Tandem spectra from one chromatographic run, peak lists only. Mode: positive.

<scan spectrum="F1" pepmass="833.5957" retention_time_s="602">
<mz_values>99.0794 115.0764 117.0917 157.1217 175.1338 186.1251 233.1755 389.2537 447.2961 505.3374 563.3785 621.4193 679.4629 737.5073</mz_values>
<intensity_values>27.44 44.17 100.00 45.95 67.33 42.99 45.41 50.29 60.94 56.69 42.11 44.34 40.16 32.03</intensity_values>
</scan>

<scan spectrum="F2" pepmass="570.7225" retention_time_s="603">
<mz_values>133.0861 155.0773 174.0727 175.0718 232.1163 233.1174 247.0465 249.0631 365.1426 389.2574 423.1939 447.2958 539.2751 570.7206</mz_values>
<intensity_values>3.46 4.35 10.33 3.64 5.06 3.67 4.03 4.35 3.49 6.22 5.42 7.46 3.46 100.00</intensity_values>
</scan>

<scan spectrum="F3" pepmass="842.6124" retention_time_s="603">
<mz_values>117.0920 157.1033 157.1225 175.1341 186.1256 233.1755 389.2515 447.2966 505.3355 563.3779 621.4227 679.4641 737.5072 795.5493</mz_values>
<intensity_values>94.14 66.70 56.05 90.19 67.43 90.43 60.60 95.95 99.61 91.70 100.00 91.70 94.24 67.82</intensity_values>
</scan>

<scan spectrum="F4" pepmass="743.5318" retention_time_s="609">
<mz_values>117.0918 380.2496 409.2697 438.2934 447.2959 467.3064 496.3335 496.8299 505.3355 525.3527 563.3860 621.4232 679.4683 737.5074</mz_values>
<intensity_values>100.00 43.70 100.00 95.36 77.64 82.13 47.02 48.68 70.85 85.60 45.36 59.91 63.09 63.43</intensity_values>
</scan>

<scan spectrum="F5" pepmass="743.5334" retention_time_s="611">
<mz_values>117.0899 157.1228 175.1339 380.2486 409.2726 438.2907 447.2964 467.3120 496.3324 505.3377 563.3781 621.4231 679.4628 737.5002</mz_values>
<intensity_values>69.68 63.92 64.36 58.01 59.03 100.00 58.30 60.64 67.43 61.23 56.93 59.91 57.57 67.77</intensity_values>
</scan>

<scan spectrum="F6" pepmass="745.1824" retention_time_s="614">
<mz_values>117.0919 380.2481 389.2525 409.2701 438.2874 447.2953 496.3312 496.8400 505.3393 563.3788 621.4164 679.4636 737.4967 745.1851</mz_values>
<intensity_values>9.67 9.47 5.95 10.42 11.61 8.59 12.94 6.20 8.84 5.73 7.42 8.87 6.81 100.00</intensity_values>
</scan>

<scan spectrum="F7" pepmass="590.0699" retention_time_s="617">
<mz_values>117.0904 155.0806 174.0730 203.0928 209.0342 232.1163 249.0623 307.1058 313.2020 438.2871 447.2911 505.3386 563.3805 590.0692</mz_values>
<intensity_values>2.90 2.90 6.20 4.83 2.85 4.86 5.18 2.74 3.08 2.87 5.15 5.67 3.69 100.00</intensity_values>
</scan>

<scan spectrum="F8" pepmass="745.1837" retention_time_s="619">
<mz_values>175.1358 389.2527 409.2668 438.2919 438.7909 447.2944 467.3143 505.3365 525.3512 563.3837 583.3952 679.4644 737.5068 745.1833</mz_values>
<intensity_values>6.83 7.30 7.17 8.01 7.75 9.04 6.89 7.73 7.68 7.73 7.09 9.64 10.10 100.00</intensity_values>
</scan>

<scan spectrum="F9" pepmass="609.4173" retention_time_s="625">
<mz_values>117.0913 174.0715 203.0954 209.0341 232.1150 307.1042 389.2527 409.2711 438.2907 447.2931 467.3120 505.3399 563.3749 609.4161</mz_values>
<intensity_values>5.04 7.17 7.63 3.75 7.85 5.06 7.80 3.89 3.92 7.44 6.37 8.49 7.20 100.00</intensity_values>
</scan>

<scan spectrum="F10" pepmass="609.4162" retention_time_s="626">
<mz_values>117.0913 174.0727 175.1356 203.0914 232.1149 249.0654 261.1374 389.2478 438.2919 447.2948 467.3079 505.3356 563.3801 609.4151</mz_values>
<intensity_values>4.14 3.72 2.74 4.33 3.48 4.52 4.30 6.50 4.29 5.31 3.34 5.94 3.80 100.00</intensity_values>
</scan>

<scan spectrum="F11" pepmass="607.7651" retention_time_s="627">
<mz_values>117.0913 174.0725 203.0944 232.1160 331.2092 380.2499 389.2527 409.2701 438.2868 447.2930 467.3098 467.8165 505.3361 563.3749</mz_values>
<intensity_values>72.17 94.09 100.00 66.26 47.41 52.59 94.82 95.51 62.26 93.85 61.33 53.52 60.16 75.00</intensity_values>
</scan>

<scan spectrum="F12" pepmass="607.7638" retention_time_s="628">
<mz_values>117.0913 157.1062 174.0727 175.1348 203.0934 232.1152 331.2133 380.2486 389.2541 409.2700 447.2937 467.3084 505.3372 563.3818</mz_values>
<intensity_values>73.54 43.38 63.04 61.82 49.46 100.00 41.85 41.09 97.12 52.20 89.21 40.48 82.52 53.86</intensity_values>
</scan>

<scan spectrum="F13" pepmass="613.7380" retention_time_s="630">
<mz_values>174.0738 175.0686 203.0942 232.1150 249.0643 251.0590 307.1067 423.1906 505.3322 563.3784 610.0839 610.4223 610.7577 611.0871</mz_values>
<intensity_values>26.90 15.69 32.01 22.55 34.86 16.24 18.04 20.74 16.53 32.06 51.86 100.00 46.04 15.43</intensity_values>
</scan>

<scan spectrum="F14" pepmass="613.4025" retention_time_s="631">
<mz_values>174.0741 203.0941 247.0477 249.0663 261.1349 481.2337 505.3376 539.2776 563.3766 597.3160 609.7482 610.0829 610.4211 610.7516</mz_values>
<intensity_values>12.68 11.04 9.92 14.81 9.84 9.28 9.17 9.15 14.81 10.02 49.76 100.00 55.03 22.57</intensity_values>
</scan>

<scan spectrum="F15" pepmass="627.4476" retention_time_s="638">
<mz_values>117.0918 174.0755 203.0941 351.2284 380.2474 389.2534 409.2703 438.2899 447.2916 505.3362 542.0135 621.4222 624.0367 625.0394</mz_values>
<intensity_values>9.04 7.77 7.71 7.04 5.97 10.19 7.69 7.12 14.00 5.89 12.90 9.66 100.00 14.33</intensity_values>
</scan>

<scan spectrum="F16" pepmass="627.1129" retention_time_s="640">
<mz_values>117.0919 203.0941 232.1169 389.2528 409.2711 438.2899 447.2944 505.3346 542.0106 563.3788 621.4156 623.0317 624.0355 625.0417</mz_values>
<intensity_values>7.65 7.21 7.54 15.77 7.23 12.50 21.13 11.53 9.41 11.11 8.39 9.99 100.00 18.57</intensity_values>
</scan>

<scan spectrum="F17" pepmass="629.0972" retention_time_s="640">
<mz_values>117.0903 155.0806 174.0735 203.0946 380.2512 389.2528 409.2687 438.2908 447.2962 467.3147 505.3391 563.3782 621.4183 629.0994</mz_values>
<intensity_values>5.70 4.64 5.27 6.41 4.26 7.46 8.07 5.14 7.63 6.20 6.62 9.63 8.22 100.00</intensity_values>
</scan>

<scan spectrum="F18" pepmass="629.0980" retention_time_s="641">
<mz_values>117.0908 175.1332 203.0941 261.1367 380.2505 389.2510 409.2686 438.2887 447.2944 496.3335 505.3401 563.3784 621.4178 629.0992</mz_values>
<intensity_values>5.94 3.66 4.31 4.63 4.26 6.39 4.89 3.74 7.71 4.15 6.90 8.15 8.12 100.00</intensity_values>
</scan>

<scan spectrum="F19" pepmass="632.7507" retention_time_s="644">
<mz_values>174.0733 209.0323 232.1162 249.0629 365.1478 423.1908 563.3777 621.4230 628.7667 629.0967 629.4333 629.7666 630.1031 630.4376</mz_values>
<intensity_values>11.04 8.42 17.24 15.45 8.61 8.47 10.93 13.89 9.45 64.50 100.00 64.45 24.16 8.67</intensity_values>
</scan>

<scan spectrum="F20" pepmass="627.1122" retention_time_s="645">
<mz_values>117.0913 174.0716 380.2481 389.2524 409.2684 438.2902 447.2940 505.3385 525.3536 563.3776 621.4198 623.0367 624.0366 625.0394</mz_values>
<intensity_values>11.92 12.57 10.57 22.36 15.70 15.17 27.56 24.26 11.18 14.22 18.74 11.26 100.00 13.53</intensity_values>
</scan>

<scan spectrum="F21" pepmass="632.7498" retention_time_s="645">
<mz_values>174.0721 203.0923 209.0314 232.1167 249.0632 307.1060 505.3360 563.3795 621.4208 629.1009 629.4340 629.7650 630.1016 630.4352</mz_values>
<intensity_values>12.84 6.97 7.23 7.73 8.15 9.17 9.77 9.21 8.15 39.23 100.00 55.66 15.66 7.26</intensity_values>
</scan>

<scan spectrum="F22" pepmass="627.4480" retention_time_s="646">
<mz_values>117.0912 174.0733 175.1344 380.2460 389.2520 409.2683 438.2910 447.2959 467.3093 505.3339 563.3824 621.4192 624.0347 625.0383</mz_values>
<intensity_values>23.79 18.46 20.20 15.42 35.25 25.20 31.27 32.18 17.74 32.74 21.79 27.22 100.00 16.61</intensity_values>
</scan>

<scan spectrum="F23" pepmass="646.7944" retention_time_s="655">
<mz_values>117.0911 175.1342 186.1266 331.2060 337.1053 380.2522 389.2505 409.2670 438.2904 447.2946 467.3073 505.3364 563.3789 621.4227</mz_values>
<intensity_values>41.53 45.87 29.47 29.47 100.00 30.18 78.37 41.09 40.19 84.28 45.61 60.60 53.08 62.55</intensity_values>
</scan>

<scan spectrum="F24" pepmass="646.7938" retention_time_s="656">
<mz_values>117.0918 174.0729 331.2101 337.1061 380.2466 389.2556 409.2675 438.2918 447.2943 467.3113 496.3327 505.3371 563.3805 621.4207</mz_values>
<intensity_values>75.68 44.58 38.38 100.00 47.29 84.81 65.67 70.75 92.04 41.87 64.84 88.82 75.15 72.61</intensity_values>
</scan>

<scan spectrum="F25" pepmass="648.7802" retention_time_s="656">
<mz_values>117.0913 313.1983 337.1064 338.1089 380.2496 389.2539 409.2699 438.2922 447.2964 467.3052 505.3404 563.3785 621.4214 648.7796</mz_values>
<intensity_values>11.38 6.45 38.62 6.70 6.92 14.21 9.21 11.03 15.98 7.20 13.57 11.31 14.13 100.00</intensity_values>
</scan>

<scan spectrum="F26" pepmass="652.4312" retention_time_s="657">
<mz_values>174.0723 203.0945 232.1152 249.0613 307.1070 337.1078 338.1094 365.1471 481.2339 563.3787 648.4417 648.7809 649.1137 649.4501</mz_values>
<intensity_values>19.36 13.38 17.14 11.53 12.42 100.00 17.74 13.22 12.07 14.71 10.83 67.33 80.81 33.23</intensity_values>
</scan>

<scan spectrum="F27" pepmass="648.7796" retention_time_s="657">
<mz_values>117.0914 175.1331 337.1052 380.2477 389.2499 409.2701 438.2875 438.7890 447.2935 467.3106 505.3383 563.3777 621.4233 648.7807</mz_values>
<intensity_values>8.20 6.15 24.62 7.97 13.62 9.76 8.45 5.70 16.72 10.33 13.61 11.36 14.67 100.00</intensity_values>
</scan>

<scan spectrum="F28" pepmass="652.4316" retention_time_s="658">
<mz_values>174.0714 203.0936 232.1174 249.0622 307.1022 337.1057 338.1090 423.1927 563.3798 597.3162 621.4203 648.7799 649.1135 649.4510</mz_values>
<intensity_values>19.45 15.86 14.84 15.82 14.51 97.41 17.26 13.73 14.21 12.63 16.59 100.00 99.02 42.60</intensity_values>
</scan>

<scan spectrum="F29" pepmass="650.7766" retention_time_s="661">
<mz_values>174.0746 175.0728 209.0323 232.1142 337.1063 338.1125 423.1888 447.2948 505.3346 621.4218 648.1116 648.4459 648.7805 649.1135</mz_values>
<intensity_values>2.97 2.92 3.40 2.76 20.41 3.44 2.70 3.40 3.34 3.06 83.54 100.00 63.82 26.93</intensity_values>
</scan>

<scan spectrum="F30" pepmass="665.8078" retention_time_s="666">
<mz_values>115.0735 117.0902 380.2506 389.2530 438.2903 445.2773 447.2913 467.3028 496.3305 505.3354 525.3567 563.3801 621.4168 663.4700</mz_values>
<intensity_values>50.83 100.00 50.83 70.36 67.09 57.96 74.90 55.37 52.44 78.52 54.05 59.28 71.68 49.83</intensity_values>
</scan>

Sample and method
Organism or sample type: Homo sapiens
Instrument: maXis
Preparation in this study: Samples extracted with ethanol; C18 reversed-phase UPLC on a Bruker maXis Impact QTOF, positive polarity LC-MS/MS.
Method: C18 RP-UPLC maXis Impact positive mode
Material: oral cavity swab
Clinical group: healthy late preterm infant
